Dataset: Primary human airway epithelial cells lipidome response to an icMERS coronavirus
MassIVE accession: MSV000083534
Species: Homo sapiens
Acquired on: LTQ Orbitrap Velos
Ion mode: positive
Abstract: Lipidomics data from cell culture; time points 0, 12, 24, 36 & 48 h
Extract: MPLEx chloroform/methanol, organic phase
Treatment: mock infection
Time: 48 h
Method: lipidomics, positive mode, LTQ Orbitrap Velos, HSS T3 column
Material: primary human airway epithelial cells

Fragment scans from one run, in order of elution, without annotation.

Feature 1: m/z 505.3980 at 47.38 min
489.1735/409 | 488.4831/550 | 487.5487/10000 | 473.7489/381 | 459.6746/581 | 453.1857/409 | 447.6902/1461 | 446.7773/366 | 441.5139/804 | 431.4373/483
428.3343/472 | 421.2572/487 | 417.2424/681 | 411.3571/624 | 405.2325/651 | 401.3799/335 | 383.4169/380 | 363.4350/483 | 361.2615/939 | 309.3612/348
300.3101/386 | 220.1810/328

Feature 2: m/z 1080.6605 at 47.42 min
1020.7590/315 | 919.7611/5366 | 918.7692/10000

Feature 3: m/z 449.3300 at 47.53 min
432.4611/833 | 431.4140/8789 | 413.6610/377 | 405.6614/444 | 391.3789/1810 | 389.6665/438 | 309.2773/4714 | 308.2752/4255 | 307.3490/1597 | 291.1955/9390
290.2815/7017 | 249.2216/444 | 235.2798/410 | 211.1383/349 | 167.1313/776 | 155.1839/523 | 150.0845/699 | 149.1825/577 | 143.1703/1855 | 142.1178/4778
141.1218/10000 | 86.1079/1348

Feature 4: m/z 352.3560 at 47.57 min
335.3541/5420 | 334.3095/10000 | 324.2349/837 | 316.6687/1149 | 303.3253/4472 | 296.2833/8091 | 294.3359/879 | 293.0515/1877 | 291.1247/937 | 282.2987/3793
255.3022/1096 | 254.3103/3076 | 226.2129/2695 | 222.1744/813 | 221.2148/2054 | 212.2419/3155 | 199.2307/798 | 198.2365/1362 | 184.2279/2246 | 170.1971/3638
156.1976/1484 | 128.0909/1330

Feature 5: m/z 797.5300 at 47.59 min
780.4042/383 | 779.6279/4924 | 739.7117/517 | 738.6305/357 | 737.5206/504 | 712.5753/976 | 699.7742/521 | 656.6304/986 | 625.7216/1265 | 486.4923/492
470.5382/817 | 469.3654/341 | 461.2888/4480 | 460.2953/5479 | 459.3130/10000 | 458.3035/8062 | 457.2964/3730 | 432.3253/630 | 361.3300/901 | 360.3288/354
339.4108/1653 | 338.3804/559

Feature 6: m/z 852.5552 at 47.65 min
835.7061/1299 | 834.7067/4221 | 833.9275/2771 | 794.7938/2551 | 793.7324/5464 | 792.7186/1874 | 767.5640/10000 | 765.6619/3833 | 763.4495/1311 | 754.6995/1229
753.6582/1669 | 737.4822/1356 | 730.4304/1289 | 712.6316/1577 | 700.7515/1711 | 693.0487/2452 | 597.4498/1279 | 575.6498/1837 | 514.3181/1227 | 496.2624/2253
451.4456/1226 | 286.9949/4629

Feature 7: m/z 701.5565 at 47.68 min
701.5579/164 | 684.5781/101 | 683.6652/1298 | 642.5281/1354 | 641.5034/1136 | 518.5114/195 | 517.5442/163 | 184.7814/392 | 184.0382/10000

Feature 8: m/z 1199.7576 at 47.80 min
1182.8790/1224 | 1181.5609/2404 | 1180.1504/2529 | 1139.6292/2075 | 1112.8634/1354 | 1070.9628/2754 | 1057.1084/1307 | 1037.5256/3131 | 1005.4603/1350 | 989.8739/1511
908.8596/1850 | 879.7732/10000 | 873.6318/2153 | 841.7413/1817 | 821.8824/1322 | 803.6880/1770 | 751.7853/965 | 746.8496/2960 | 725.4858/1346 | 621.3563/1154
607.2582/3019 | 553.3994/1203

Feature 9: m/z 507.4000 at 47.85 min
490.4930/1987 | 489.5138/10000 | 477.4595/559 | 475.5671/507 | 471.5243/1024 | 461.4833/826 | 450.8268/327 | 449.3966/1059 | 448.4748/851 | 447.3042/1466
433.4722/412 | 431.5166/399 | 395.3259/439 | 391.7602/363 | 381.4511/318 | 363.3674/334 | 285.3372/377 | 281.2856/302 | 271.1627/309 | 253.1403/497
235.0576/352 | 225.2591/1093

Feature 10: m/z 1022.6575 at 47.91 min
1005.6361/1399 | 1004.6910/5903 | 987.1078/1562 | 964.6403/4587 | 962.6907/798 | 961.9359/640 | 959.5674/756 | 938.2518/680 | 937.6428/10000 | 930.8024/651
904.3905/660 | 882.8232/720 | 880.7986/1063 | 879.6638/7051 | 860.7844/2328 | 842.7897/1125 | 818.6107/1534 | 750.6740/1123 | 711.1652/850 | 536.7191/4045
518.6068/4353 | 428.9845/1777

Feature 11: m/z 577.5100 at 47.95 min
560.5114/1632 | 559.5679/3263 | 520.5886/837 | 517.6309/848 | 502.7029/1086 | 341.3223/5092 | 340.3112/10000 | 339.3242/5949 | 322.3062/871 | 320.2874/3263
319.2775/1897 | 266.2785/1033 | 264.3031/1959 | 263.2818/2113 | 246.3067/1382 | 245.2579/1132 | 239.2451/2144 | 238.2247/1599 | 237.2319/976 | 163.1798/883
137.1305/848 | 135.1435/1094

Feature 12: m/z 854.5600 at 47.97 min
837.6903/10000 | 836.8689/6733 | 812.5768/1606 | 811.5881/3438 | 809.2108/2019 | 796.6697/2136 | 795.9369/1802 | 794.8308/1727 | 769.6669/2395 | 767.5829/3997
751.5492/1315 | 750.7255/2224 | 712.4908/1407 | 669.5994/1813 | 667.6176/1333 | 639.7330/1292 | 599.5749/1986 | 577.4767/1315 | 575.5865/1126 | 484.3669/1188
287.0384/5591 | 283.3018/1412

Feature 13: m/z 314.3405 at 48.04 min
298.0957/119 | 297.2073/789 | 296.3536/10000 | 242.1999/120

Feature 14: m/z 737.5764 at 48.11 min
737.5701/2421 | 720.5615/376 | 719.6593/900 | 679.5403/376 | 677.5808/148 | 639.7697/228 | 601.6839/531 | 596.6331/177 | 583.5537/154 | 552.5543/243
551.5919/220 | 550.6007/160 | 501.4293/184 | 475.4101/2822 | 473.4196/145 | 339.3785/305 | 319.3469/215 | 301.3620/193 | 265.2462/307 | 245.2356/365
211.0485/168 | 184.0661/10000

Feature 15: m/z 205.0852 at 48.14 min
188.2199/5303 | 187.2272/6519 | 164.0420/2551 | 163.1563/4290 | 149.0671/10000 | 147.1540/1981 | 145.0856/2067 | 143.0313/557 | 129.0921/456 | 125.1582/602
120.9769/407 | 109.1394/1884 | 104.1339/4629

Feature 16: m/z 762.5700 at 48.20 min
603.5396/168 | 579.4833/617 | 578.4816/208 | 577.5117/272 | 339.2894/164 | 282.2763/117 | 265.2634/231 | 264.2677/2107 | 252.2688/104 | 186.0771/534
185.0765/1210 | 184.0728/10000 | 155.0099/484 | 124.9993/234 | 121.1008/165 | 109.1006/101 | 107.0855/143 | 104.1065/133 | 98.9843/204 | 95.0856/201

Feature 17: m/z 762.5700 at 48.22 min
745.6237/374 | 744.7571/1490 | 727.7444/267 | 726.7998/267 | 719.8666/542 | 719.0865/293 | 704.6552/1267 | 703.6720/2500 | 702.8451/898 | 701.8832/207
686.6814/256 | 675.6327/395 | 626.8121/276 | 621.6036/2001 | 579.5850/281 | 578.5277/316 | 577.6482/10000 | 576.6606/1035 | 575.7063/1124 | 502.6991/553
186.0616/236 | 184.0793/2296

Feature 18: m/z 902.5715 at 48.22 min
852.1004/507 | 844.5217/1304 | 817.4935/10000 | 728.0876/578 | 725.9464/583 | 674.4021/575 | 659.1854/524 | 480.1480/518 | 473.0067/611 | 463.2162/1398
461.2047/819 | 397.2295/630 | 357.2271/507 | 308.9724/1508 | 305.0009/536 | 286.9885/1312 | 227.2002/858 | 195.1445/573 | 184.0729/508 | 164.9310/550
146.9815/819 | 106.9013/641

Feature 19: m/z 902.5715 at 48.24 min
885.7769/887 | 884.8362/1193 | 867.7255/398 | 859.6543/598 | 844.7312/2160 | 843.7346/403 | 842.9316/815 | 818.6208/429 | 817.6288/10000 | 815.7771/883
783.8635/382 | 782.9232/427 | 755.5491/449 | 741.6617/436 | 740.7784/572 | 728.6333/365 | 726.6676/2173 | 718.0883/484 | 647.4739/346 | 639.6486/492
309.1212/664 | 287.0652/5210

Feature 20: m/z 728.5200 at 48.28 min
711.6553/130 | 670.3728/118 | 669.5068/3149 | 668.5314/10000 | 667.5471/1129 | 545.5229/537 | 544.5272/1577 | 543.5907/312 | 522.6194/139 | 184.0180/6548

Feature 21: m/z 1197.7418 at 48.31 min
1145.6040/6813 | 1137.9877/4938 | 1067.8590/3063 | 1064.8695/2392 | 1036.1179/2713 | 1007.9866/2759 | 945.5184/2534 | 906.8396/2682 | 902.3099/3943 | 897.7709/4719
882.4364/2575 | 861.6842/6467 | 853.6206/3638 | 806.6799/2460 | 799.6924/2991 | 797.8486/3801 | 726.7625/10000 | 675.3417/6772 | 623.4056/6209 | 597.4717/3347
555.3325/3375 | 545.3512/3832

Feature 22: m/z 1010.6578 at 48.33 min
993.8220/2000 | 992.8796/10000 | 966.6022/1158 | 952.4834/878 | 951.5804/1610 | 948.0419/986 | 926.7646/1930 | 925.5038/4041 | 886.6453/1638 | 870.8616/1907
840.8149/1820 | 811.7228/942 | 807.0009/910 | 752.1238/887 | 727.9397/1041 | 726.7097/4211 | 690.5873/938 | 689.8879/1641 | 668.4625/1281 | 622.7002/977
506.4790/1317 | 490.0504/1022

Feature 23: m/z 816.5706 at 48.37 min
808.2822/582 | 799.7847/3064 | 798.8475/2605 | 797.4661/643 | 786.6832/583 | 758.6667/553 | 757.6976/768 | 756.6449/917 | 755.7419/578 | 731.6406/726
729.5337/871 | 703.7274/783 | 686.6505/686 | 631.7198/10000 | 580.2065/589 | 575.6853/763 | 562.2577/1127 | 463.3480/3682 | 461.3499/3169 | 403.4937/526
385.4734/751 | 184.2371/576

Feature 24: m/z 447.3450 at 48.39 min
307.1787/1656 | 289.1221/10000 | 149.0097/353 | 141.0980/5830 | 99.0846/1117 | 85.1098/1252

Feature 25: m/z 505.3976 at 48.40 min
496.9847/10000 | 471.5028/2606 | 469.5704/8001 | 463.2658/2359 | 459.7556/6371 | 447.4983/3501 | 445.2560/1966 | 437.3824/2295 | 431.3608/9938 | 421.1674/3685
420.2805/2000 | 417.4586/2358 | 359.6629/3737 | 349.7373/3104 | 327.1852/4623 | 305.3113/2214 | 293.1146/2150 | 283.1366/4141 | 277.1791/2096 | 267.2450/1640
244.1473/2570 | 199.0572/1921

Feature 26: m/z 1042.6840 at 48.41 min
1024.7817/467 | 880.8446/2539 | 880.2075/1055 | 718.6284/2390 | 557.3601/187 | 556.5877/10000 | 538.6456/1753 | 520.7720/106

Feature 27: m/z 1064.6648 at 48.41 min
1064.6665/10000 | 903.6173/389 | 902.6151/1057 | 527.1567/77

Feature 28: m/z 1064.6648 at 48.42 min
903.7919/3959 | 902.8295/10000 | 527.2920/383

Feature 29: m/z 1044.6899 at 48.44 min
902.5703/2452 | 883.5948/3150 | 882.5917/10000 | 734.8907/1935 | 612.2538/1912 | 414.4450/1837 | 406.7273/2079 | 178.8150/1963

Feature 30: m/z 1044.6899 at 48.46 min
1026.9675/2060 | 1006.6232/283 | 1001.0775/231 | 959.8790/231 | 923.7782/269 | 906.6425/274 | 883.7822/1225 | 882.7577/9748 | 881.6981/1742 | 880.6692/638
880.0049/345 | 788.6310/233 | 720.7354/3392 | 719.7190/1922 | 718.8810/1675 | 560.5134/299 | 558.7047/8633 | 557.6203/10000 | 556.5988/6370 | 540.7099/1578
539.7142/1874 | 538.5343/742
